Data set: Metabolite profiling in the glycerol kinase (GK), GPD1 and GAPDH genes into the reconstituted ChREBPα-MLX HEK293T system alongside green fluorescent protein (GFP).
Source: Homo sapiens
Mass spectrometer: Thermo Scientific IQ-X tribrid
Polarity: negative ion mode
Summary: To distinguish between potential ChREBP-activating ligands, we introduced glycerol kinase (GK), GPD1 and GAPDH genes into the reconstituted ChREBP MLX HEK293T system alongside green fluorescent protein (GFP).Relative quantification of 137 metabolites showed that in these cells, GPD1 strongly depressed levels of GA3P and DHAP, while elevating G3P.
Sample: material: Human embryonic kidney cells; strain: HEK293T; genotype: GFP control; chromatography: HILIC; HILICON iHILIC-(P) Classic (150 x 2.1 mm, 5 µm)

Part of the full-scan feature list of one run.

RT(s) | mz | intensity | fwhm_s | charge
126 | 80.965 | 9.6e4 | 65 | -
126 | 371.151 | 7.4e4 | 4 | -
126 | 247.119 | 7.1e4 | 14 | -
126 | 494.325 | 6.8e4 | 7 | -
126 | 78.959 | 5.4e4 | 15 | -
126 | 180.019 | 4.1e4 | 7 | -
126 | 203.002 | 3.7e4 | 6 | -
126 | 433.236 | 3.5e4 | 7 | -
126 | 421.272 | 3.3e4 | 6 | -
126 | 125.001 | 3.1e4 | 10 | -
126 | 530.301 | 3.0e4 | 7 | -
126 | 71.014 | 2.7e4 | 24 | -
126 | 133.992 | 2.5e4 | 4 | -
126 | 148.024 | 2.1e4 | 9 | -
126 | 253.086 | 2.0e4 | 12 | -
126 | 313.165 | 1.8e4 | 11 | -
127 | 177.077 | 2.1e5 | 12 | -
127 | 407.220 | 1.5e5 | 6 | 1
127 | 177.023 | 1.3e5 | 6 | -
127 | 98.061 | 9.6e4 | 6 | -
127 | 395.256 | 9.3e4 | 6 | -
127 | 131.035 | 8.5e4 | 12 | -
127 | 126.056 | 8.0e4 | 11 | -
127 | 259.075 | 5.6e4 | 6 | -
127 | 125.024 | 3.4e4 | 11 | -
127 | 535.315 | 2.8e4 | 6 | -
127 | 201.124 | 2.6e4 | 12 | -
127 | 160.044 | 2.0e4 | 6 | -
127 | 180.033 | 1.6e4 | 9 | -
127 | 284.125 | 1.5e4 | 9 | -
127 | 96.045 | 1.3e4 | 9 | -
129 | 91.022 | 1.6e5 | 6 | -
129 | 227.104 | 1.3e5 | 6 | -
129 | 227.140 | 1.1e5 | 11 | 1
129 | 255.124 | 7.2e4 | 8 | -
129 | 178.018 | 5.6e4 | 9 | -
129 | 231.135 | 4.7e4 | 12 | -
129 | 93.001 | 4.0e4 | 8 | -
129 | 163.061 | 3.3e4 | 37 | -
129 | 127.004 | 2.3e4 | 6 | -
129 | 79.957 | 1.8e4 | 22 | -
129 | 127.051 | 1.6e4 | 53 | -
129 | 239.129 | 1.2e4 | 14 | -
130 | 528.294 | 1.9e5 | 6 | -
130 | 385.209 | 1.9e5 | 6 | -
130 | 161.082 | 1.1e5 | 9 | -
130 | 381.204 | 1.0e5 | 6 | -
130 | 316.151 | 9.7e4 | 8 | -
130 | 174.077 | 9.4e4 | 6 | -
130 | 251.113 | 7.9e4 | 5 | -
130 | 161.045 | 6.7e4 | 36 | -
130 | 215.103 | 2.9e4 | 8 | -
130 | 324.193 | 2.7e4 | 9 | -
130 | 155.035 | 2.7e4 | 9 | -
130 | 273.171 | 2.3e4 | 6 | -
130 | 285.171 | 1.7e4 | 8 | -
130 | 233.067 | 1.3e4 | 16 | -
132 | 131.071 | 1.8e5 | 6 | -
132 | 186.113 | 1.5e5 | 5 | -
132 | 243.160 | 1.3e5 | 6 | -
132 | 252.055 | 1.3e5 | 5 | -
132 | 98.025 | 1.2e5 | 59 | -
132 | 229.144 | 1.1e5 | 5 | -
132 | 189.113 | 1.0e5 | 6 | -
132 | 277.017 | 8.5e4 | 5 | -
132 | 121.076 | 6.0e4 | 9 | -
132 | 187.109 | 5.7e4 | 6 | -
132 | 175.097 | 5.1e4 | 6 | -
132 | 222.044 | 4.1e4 | 6 | -
132 | 102.020 | 4.0e4 | 63 | -
132 | 314.172 | 3.0e4 | 9 | -
132 | 284.161 | 2.7e4 | 6 | -
132 | 213.124 | 2.6e4 | 6 | -
132 | 189.040 | 2.5e4 | 5 | -
132 | 164.071 | 2.4e4 | 14 | -
132 | 137.035 | 2.1e4 | 5 | -
132 | 342.167 | 2.0e4 | 26 | -
132 | 138.056 | 1.8e4 | 5 | -
132 | 139.051 | 1.8e4 | 8 | -
132 | 152.534 | 1.7e4 | 6 | -
132 | 249.098 | 1.3e4 | 18 | -
134 | 465.198 | 1.6e5 | 5 | -
134 | 201.088 | 1.5e5 | 5 | -
134 | 97.029 | 8.8e4 | 8 | -
134 | 207.087 | 6.7e4 | 8 | -
134 | 468.198 | 6.7e4 | 5 | -
134 | 458.342 | 4.4e4 | 5 | -
134 | 120.012 | 3.6e4 | 8 | -
134 | 168.066 | 2.1e4 | 8 | -
134 | 116.035 | 2.0e4 | 90 | -
134 | 172.098 | 1.9e4 | 11 | -
134 | 258.144 | 1.8e4 | 15 | -
134 | 306.076 | 1.7e4 | 9 | -
134 | 298.140 | 1.4e4 | 9 | -
137 | 227.997 | 1.8e4 | 12 | -
137 | 148.040 | 1.4e4 | 54 | -
138 | 96.970 | 1.7e5 | 73 | -
138 | 85.004 | 7.7e4 | 56 | -
138 | 227.092 | 7.6e4 | 12 | 1
138 | 140.996 | 7.5e4 | 88 | -
138 | 88.988 | 4.1e4 | 25 | -
138 | 170.997 | 3.1e4 | 33 | -
138 | 434.214 | 3.1e4 | 11 | 1
138 | 147.030 | 2.7e4 | 28 | -
138 | 288.085 | 1.9e4 | 28 | -
138 | 194.906 | 1.8e4 | 27 | -
140 | 96.009 | 3.8e4 | 67 | -
140 | 126.031 | 3.8e4 | 74 | -
140 | 90.010 | 2.1e4 | 73 | -
140 | 172.958 | 1.9e4 | 40 | -
140 | 140.046 | 1.6e4 | 69 | -
140 | 193.050 | 1.6e4 | 8 | -
141 | 95.980 | 5.9e4 | 90 | 1
141 | 103.999 | 1.5e4 | 30 | -
141 | 138.941 | 1.4e4 | 48 | -
144 | 96.977 | 2.6e4 | 13 | -
144 | 112.972 | 2.1e4 | 13 | -
144 | 133.087 | 1.8e4 | 14 | -
146 | 339.088 | 1.5e4 | 22 | -
148 | 82.954 | 3.2e4 | 9 | -
149 | 72.993 | 2.8e4 | 16 | -
149 | 84.951 | 1.3e4 | 9 | -
151 | 144.012 | 1.1e5 | 17 | -
151 | 185.045 | 5.4e4 | 8 | -
151 | 155.002 | 1.5e4 | 19 | -
152 | 192.041 | 2.3e4 | 16 | -
152 | 94.983 | 1.9e4 | 29 | -
152 | 103.043 | 1.9e4 | 13 | -
152 | 381.133 | 1.3e4 | 19 | -
152 | 149.035 | 1.3e4 | 11 | -
154 | 192.038 | 2.7e4 | 14 | -
154 | 385.074 | 2.0e4 | 13 | -
154 | 115.044 | 1.8e4 | 14 | -
154 | 192.043 | 1.7e4 | 16 | -
154 | 257.078 | 1.5e4 | 14 | -
154 | 162.031 | 1.3e4 | 14 | -
155 | 411.144 | 4.7e4 | 25 | 1
155 | 94.982 | 2.0e4 | 31 | -
155 | 115.042 | 1.6e4 | 14 | -
157 | 85.029 | 1.5e5 | 6 | -
157 | 133.050 | 1.2e5 | 23 | 1
157 | 187.109 | 2.4e4 | 26 | -
157 | 96.977 | 2.3e4 | 8 | -
157 | 179.035 | 2.1e4 | 23 | -
157 | 277.059 | 1.9e4 | 12 | -
157 | 108.996 | 1.6e4 | 17 | -
157 | 182.013 | 1.4e4 | 16 | -
159 | 241.083 | 5.4e4 | 14 | 1
159 | 125.035 | 4.9e4 | 16 | -
160 | 129.015 | 2.7e4 | 8 | -
160 | 217.119 | 2.5e4 | 17 | -
163 | 357.061 | 1.4e5 | 8 | 1
163 | 178.027 | 1.2e5 | 9 | 2
163 | 163.097 | 2.1e4 | 12 | -
163 | 229.144 | 1.6e4 | 20 | -
163 | 566.192 | 1.2e4 | 12 | -
165 | 568.207 | 4.9e4 | 9 | 1
165 | 272.125 | 2.4e4 | 15 | -
166 | 144.030 | 1.9e5 | 14 | 1
166 | 120.996 | 8.3e4 | 20 | -
166 | 201.088 | 7.6e4 | 15 | 1
166 | 100.004 | 5.6e4 | 28 | -
166 | 218.093 | 3.4e4 | 12 | -
166 | 191.092 | 3.0e4 | 19 | -
166 | 202.072 | 2.2e4 | 11 | -
166 | 160.007 | 2.0e4 | 14 | -
166 | 256.077 | 1.4e4 | 11 | -
168 | 132.012 | 1.3e5 | 22 | -
168 | 215.067 | 8.6e4 | 20 | 1
168 | 186.077 | 6.6e4 | 15 | 1
168 | 148.007 | 6.2e4 | 12 | -
168 | 254.080 | 4.5e4 | 11 | -
168 | 71.014 | 4.3e4 | 8 | -
168 | 180.033 | 3.3e4 | 18 | -
168 | 171.077 | 2.8e4 | 18 | -
168 | 363.140 | 1.7e4 | 11 | -
168 | 172.098 | 1.6e4 | 12 | -
168 | 193.071 | 1.4e4 | 25 | -
168 | 231.044 | 1.3e4 | 20 | -
169 | 437.213 | 2.1e5 | 9 | 1
169 | 146.082 | 9.3e4 | 12 | 1
169 | 166.051 | 4.9e4 | 23 | 1
169 | 147.066 | 3.7e4 | 14 | -
169 | 475.169 | 2.5e4 | 11 | -
169 | 96.977 | 2.3e4 | 18 | -
169 | 152.071 | 2.1e4 | 11 | -
169 | 168.070 | 2.1e4 | 8 | -
169 | 166.021 | 1.9e4 | 15 | -
169 | 244.099 | 1.8e4 | 18 | -
169 | 459.195 | 1.7e4 | 11 | 1
169 | 130.055 | 1.7e4 | 9 | -
169 | 471.198 | 1.6e4 | 12 | -
169 | 444.203 | 1.5e4 | 14 | -
169 | 180.041 | 1.5e4 | 12 | -
169 | 122.061 | 1.4e4 | 9 | -
169 | 130.033 | 1.4e4 | 14 | -
169 | 429.191 | 1.3e4 | 15 | -
169 | 258.146 | 1.3e4 | 14 | -
171 | 150.056 | 1.9e5 | 9 | 1
171 | 345.126 | 7.3e4 | 8 | 1
